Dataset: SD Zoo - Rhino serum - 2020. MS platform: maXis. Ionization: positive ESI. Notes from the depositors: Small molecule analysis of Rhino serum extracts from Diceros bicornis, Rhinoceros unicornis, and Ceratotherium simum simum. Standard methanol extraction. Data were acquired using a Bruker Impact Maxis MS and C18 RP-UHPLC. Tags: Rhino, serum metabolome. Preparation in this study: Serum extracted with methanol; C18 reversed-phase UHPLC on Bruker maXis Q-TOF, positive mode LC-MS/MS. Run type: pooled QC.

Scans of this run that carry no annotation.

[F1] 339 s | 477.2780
121.100 , 68
135.114 , 56
153.130 , 61
163.112 , 66
165.048 , 999
166.051 , 188
193.121 , 86
211.132 , 236
219.139 , 54
343.043 , 64
459.263 , 253
461.246 , 55
475.264 , 397

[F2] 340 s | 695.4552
174.993 , 60
293.150 , 52
358.202 , 57
398.245 , 113
437.186 , 84
695.456 , 999

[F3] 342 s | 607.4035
137.055 , 41
607.404 , 999

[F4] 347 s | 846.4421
119.086 , 134
135.080 , 50
281.138 , 36
300.111 , 25
415.211 , 118
416.214 , 30
437.194 , 999
438.198 , 77

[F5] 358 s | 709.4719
197.077 , 25
237.106 , 26
295.155 , 30
437.195 , 170
438.203 , 43
709.472 , 999

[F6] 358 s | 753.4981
221.113 , 66
359.217 , 52
365.268 , 60
437.196 , 737
438.201 , 86
753.496 , 999

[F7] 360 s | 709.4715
80.948 , 36
295.152 , 42
369.189 , 56
437.194 , 104
709.471 , 999

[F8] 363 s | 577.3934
123.043 , 44
181.084 , 48
335.221 , 46
577.393 , 999

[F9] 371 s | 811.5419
275.048 , 34
811.538 , 999

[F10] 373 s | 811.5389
193.086 , 31
811.536 , 999

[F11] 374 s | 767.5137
123.079 , 29
337.182 , 29
767.511 , 999

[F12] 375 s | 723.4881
337.156 , 31
409.220 , 27
723.485 , 999

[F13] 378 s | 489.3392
175.032 , 26
209.080 , 20
211.096 , 19
337.232 , 19
487.308 , 20
489.339 , 999

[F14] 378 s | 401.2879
109.064 , 48
123.043 , 71
165.051 , 54
197.081 , 89
264.267 , 103
265.273 , 57
269.131 , 47
401.287 , 999

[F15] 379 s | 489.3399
139.073 , 25
151.071 , 23
169.097 , 27
189.046 , 31
209.079 , 24
303.193 , 26
474.357 , 26
487.293 , 32
489.340 , 999

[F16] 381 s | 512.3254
123.076 , 74
133.086 , 101
221.077 , 54
245.151 , 68
295.119 , 58
301.016 , 54
365.121 , 53
385.178 , 71
512.325 , 999

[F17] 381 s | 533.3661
83.086 , 28
123.040 , 34
181.082 , 34
253.104 , 30
271.128 , 26
378.127 , 31
477.288 , 26
531.330 , 32
533.366 , 999

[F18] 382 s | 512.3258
109.063 , 48
123.041 , 65
133.087 , 79
177.089 , 64
181.095 , 44
205.080 , 55
223.099 , 70
237.105 , 50
509.320 , 64
512.324 , 999

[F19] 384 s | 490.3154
89.059 , 115
133.070 , 86
487.291 , 97
490.310 , 999

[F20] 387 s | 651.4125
151.076 , 41
195.104 , 45
292.090 , 59
297.134 , 44
333.135 , 46
357.149 , 65
525.275 , 48
648.902 , 64
651.410 , 999

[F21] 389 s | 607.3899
89.060 , 43
133.085 , 55
295.154 , 44
309.125 , 51
335.181 , 40
337.186 , 61
345.194 , 39
605.352 , 88
607.387 , 999

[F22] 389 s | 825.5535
223.144 , 36
237.109 , 28
822.408 , 28
825.554 , 999

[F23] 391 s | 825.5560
341.207 , 36
825.556 , 999

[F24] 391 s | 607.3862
89.062 , 31
123.046 , 41
149.025 , 30
235.130 , 39
237.105 , 45
279.145 , 30
309.127 , 31
329.205 , 38
335.184 , 34
353.198 , 82
605.352 , 42
605.404 , 37
607.386 , 999

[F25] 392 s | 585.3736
123.043 , 44
129.074 , 39
133.086 , 54
147.106 , 40
195.095 , 45
237.100 , 35
253.107 , 34
295.159 , 33
357.146 , 32
558.026 , 67
585.373 , 999

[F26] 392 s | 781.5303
323.151 , 27
341.204 , 27
781.529 , 999

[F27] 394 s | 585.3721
163.071 , 36
295.152 , 49
558.012 , 56
582.364 , 45
585.372 , 999

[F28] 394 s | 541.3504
89.059 , 119
103.078 , 47
121.099 , 53
123.080 , 80
133.088 , 59
193.118 , 60
295.152 , 50
538.343 , 55
539.284 , 54
541.349 , 999

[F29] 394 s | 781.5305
455.233 , 33
781.531 , 999

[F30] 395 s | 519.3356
123.039 , 47
133.086 , 45
181.078 , 46
184.078 , 40
205.079 , 148
516.825 , 56
517.329 , 49
519.332 , 999

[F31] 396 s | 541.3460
89.061 , 60
103.075 , 40
123.041 , 75
137.058 , 52
335.194 , 40
541.345 , 999

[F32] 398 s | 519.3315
87.048 , 39
123.042 , 49
179.105 , 58
205.078 , 106
295.150 , 41
341.198 , 65
519.331 , 999

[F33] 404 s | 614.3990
123.041 , 42
133.084 , 35
163.072 , 30
317.209 , 204
318.210 , 59
325.105 , 26
339.191 , 40
614.392 , 999

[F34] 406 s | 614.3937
89.060 , 94
123.041 , 41
133.086 , 50
153.053 , 34
159.134 , 51
177.087 , 33
209.080 , 49
237.109 , 51
319.226 , 45
614.393 , 999

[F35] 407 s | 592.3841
137.057 , 28
195.101 , 29
237.112 , 37
295.150 , 27
369.197 , 30
589.367 , 28
592.381 , 999

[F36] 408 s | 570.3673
89.062 , 81
101.061 , 27
133.088 , 69
193.083 , 30
195.098 , 31
197.040 , 32
197.081 , 32
211.092 , 47
267.121 , 34
339.193 , 42
369.199 , 29
570.367 , 999

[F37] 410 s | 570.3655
89.061 , 35
121.063 , 34
133.087 , 33
147.103 , 35
211.091 , 54
224.094 , 43
339.192 , 30
567.856 , 34
570.365 , 999

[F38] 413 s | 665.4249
89.063 , 32
133.086 , 71
177.113 , 37
209.079 , 35
351.184 , 36
381.151 , 33
663.440 , 86
665.428 , 999

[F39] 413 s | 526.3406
80.949 , 63
89.062 , 68
125.098 , 70
133.084 , 67
149.057 , 78
181.083 , 61
195.098 , 91
223.092 , 74
311.150 , 60
333.275 , 55
467.208 , 167
469.291 , 81
526.340 , 999

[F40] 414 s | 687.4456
89.062 , 51
113.061 , 43
159.142 , 37
237.107 , 47
323.145 , 37
369.192 , 41
383.168 , 39
385.186 , 39
684.422 , 44
687.440 , 999

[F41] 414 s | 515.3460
123.045 , 530
145.119 , 510
159.137 , 500
205.081 , 999
223.093 , 454
235.129 , 399
237.112 , 676
255.117 , 565
267.130 , 504
477.299 , 858
513.252 , 399
515.343 , 449

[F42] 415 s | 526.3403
121.064 , 51
123.040 , 89
123.081 , 85
133.087 , 64
195.102 , 53
221.082 , 49
221.115 , 47
281.139 , 49
351.193 , 54
526.341 , 999

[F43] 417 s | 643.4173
123.043 , 44
133.087 , 59
137.057 , 39
640.403 , 79
641.307 , 40
643.416 , 999

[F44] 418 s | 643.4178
87.082 , 39
123.041 , 51
133.086 , 60
147.102 , 83
179.070 , 46
255.119 , 38
345.236 , 38
364.284 , 35
640.411 , 64
641.397 , 56
643.413 , 999

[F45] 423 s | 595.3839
103.077 , 14
165.090 , 12
221.111 , 12
364.279 , 16
407.201 , 12
592.705 , 18
593.034 , 39
593.368 , 19
595.382 , 999

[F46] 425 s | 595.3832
123.041 , 49
195.100 , 26
295.151 , 28
337.165 , 36
595.383 , 999

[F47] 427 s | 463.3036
127.036 , 34
137.056 , 34
139.077 , 39
165.051 , 101
186.087 , 35
233.076 , 38
269.138 , 35
293.132 , 49
344.229 , 34
345.237 , 89
346.243 , 35
460.296 , 35
460.804 , 70
463.304 , 999

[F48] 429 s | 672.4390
123.041 , 37
123.087 , 37
163.071 , 37
193.041 , 39
197.077 , 65
267.120 , 54
345.240 , 44
672.437 , 999

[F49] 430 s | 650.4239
123.080 , 44
181.085 , 57
186.126 , 48
247.200 , 42
293.139 , 45
311.145 , 38
351.188 , 42
631.349 , 38
650.423 , 999

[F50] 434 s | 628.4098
89.063 , 44
193.133 , 35
197.077 , 44
311.148 , 49
625.036 , 58
628.410 , 999

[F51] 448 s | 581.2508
123.043 , 63
123.082 , 64
211.090 , 43
237.109 , 90
238.111 , 69
311.150 , 42
335.218 , 63
340.324 , 49
343.219 , 76
579.384 , 270
581.252 , 999

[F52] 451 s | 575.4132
123.042 , 63
161.133 , 38
179.068 , 45
271.170 , 34
293.142 , 41
311.121 , 43
355.134 , 34
573.031 , 65
573.372 , 45
575.413 , 999

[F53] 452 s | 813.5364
123.041 , 64
209.078 , 79
811.872 , 52
813.538 , 999

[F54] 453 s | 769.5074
123.040 , 37
183.061 , 42
195.102 , 40
209.076 , 39
237.112 , 43
427.234 , 38
507.275 , 82
767.481 , 60
769.508 , 999

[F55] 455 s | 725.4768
137.058 , 55
205.081 , 42
279.127 , 55
351.181 , 48
365.211 , 37
722.515 , 36
725.479 , 999

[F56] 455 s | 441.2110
121.061 , 662
123.039 , 874
137.059 , 447
139.076 , 618
163.074 , 381
165.050 , 391
193.083 , 633
195.101 , 427
237.112 , 999
267.116 , 527
379.185 , 713
385.186 , 381
407.179 , 889
408.182 , 547
439.201 , 598

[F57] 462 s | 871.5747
251.130 , 45
333.134 , 48
871.577 , 999

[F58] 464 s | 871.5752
118.972 , 55
123.043 , 76
237.105 , 57
871.577 , 999

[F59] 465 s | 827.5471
181.081 , 47
295.151 , 44
827.550 , 999

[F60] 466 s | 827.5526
123.041 , 54
197.076 , 54
827.550 , 999

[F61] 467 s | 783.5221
197.082 , 41
295.151 , 55
349.198 , 43
383.194 , 41
427.249 , 40
781.435 , 46
783.526 , 999

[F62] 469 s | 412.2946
101.063 , 69
123.042 , 94
123.079 , 67
165.052 , 83
181.080 , 84
182.093 , 61
209.081 , 55
223.088 , 66
237.111 , 48
277.145 , 55
293.126 , 58
295.200 , 102
313.207 , 111
331.214 , 299
376.318 , 999
377.322 , 323

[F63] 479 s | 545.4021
113.135 , 47
123.041 , 68
181.090 , 52
195.100 , 49
237.109 , 52
281.136 , 52
543.405 , 58
545.401 , 999

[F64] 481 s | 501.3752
123.041 , 196
179.069 , 53
181.085 , 86
184.069 , 54
193.087 , 38
197.078 , 100
198.859 , 42
235.134 , 37
237.107 , 73
501.378 , 999

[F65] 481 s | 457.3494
121.062 , 64
123.041 , 116
123.082 , 44
137.056 , 38
139.078 , 40
181.083 , 43
193.083 , 36
197.080 , 62
209.082 , 94
251.089 , 33
255.107 , 33
295.145 , 34
457.350 , 999

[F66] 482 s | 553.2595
95.086 , 30
121.061 , 41
123.042 , 84
165.054 , 35
181.084 , 42
195.100 , 30
235.127 , 43
237.110 , 49
271.120 , 37
279.157 , 30
419.188 , 82
517.402 , 29
550.352 , 64
550.629 , 45
551.257 , 35
551.634 , 34
553.254 , 999

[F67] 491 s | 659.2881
181.080 , 54
197.076 , 46
309.125 , 44
323.141 , 43
659.287 , 999

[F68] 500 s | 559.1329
123.041 , 77
123.079 , 59
137.057 , 42
139.075 , 32
181.083 , 43
183.063 , 43
193.082 , 37
195.099 , 58
197.080 , 52
223.062 , 38
235.132 , 41
237.113 , 43
271.115 , 49
287.021 , 34
323.152 , 39
353.189 , 33
557.292 , 60
559.130 , 999

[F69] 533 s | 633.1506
137.057 , 34
139.075 , 27
182.084 , 26
197.076 , 44
223.061 , 43
225.056 , 29
237.115 , 72
255.127 , 41
303.037 , 27
313.157 , 32
327.143 , 26
329.161 , 41
355.068 , 42
358.079 , 25
385.181 , 29
631.322 , 40
631.477 , 36
633.148 , 999

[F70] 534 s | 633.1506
137.058 , 27
181.088 , 33
195.108 , 24
223.063 , 38
237.107 , 27
267.120 , 30
269.136 , 26
283.114 , 24
285.008 , 24
286.006 , 21
295.153 , 22
301.062 , 21
329.240 , 26
341.159 , 25
357.067 , 64
630.460 , 27
631.331 , 24
633.150 , 999

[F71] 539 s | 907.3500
184.888 , 13
237.107 , 11
281.130 , 12
353.171 , 12
905.464 , 11
907.351 , 999

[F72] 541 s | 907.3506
123.041 , 7
197.077 , 6
237.113 , 8
283.118 , 6
515.209 , 5
886.378 , 7
907.350 , 999

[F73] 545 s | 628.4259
123.042 , 132
137.057 , 81
181.085 , 62
195.099 , 57
197.081 , 66
204.043 , 110
209.076 , 87
227.128 , 55
237.111 , 70
251.124 , 66
279.091 , 122
283.117 , 53
285.004 , 79
291.090 , 999
292.093 , 256
295.154 , 101
309.167 , 71
311.152 , 54

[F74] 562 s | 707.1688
137.058 , 35
193.084 , 22
197.078 , 29
223.061 , 20
237.113 , 24
238.108 , 20
251.122 , 20
293.137 , 44
295.151 , 20
311.150 , 20
312.157 , 21
329.164 , 20
351.180 , 36
355.071 , 28
357.070 , 40
367.174 , 31
705.491 , 22
707.169 , 999
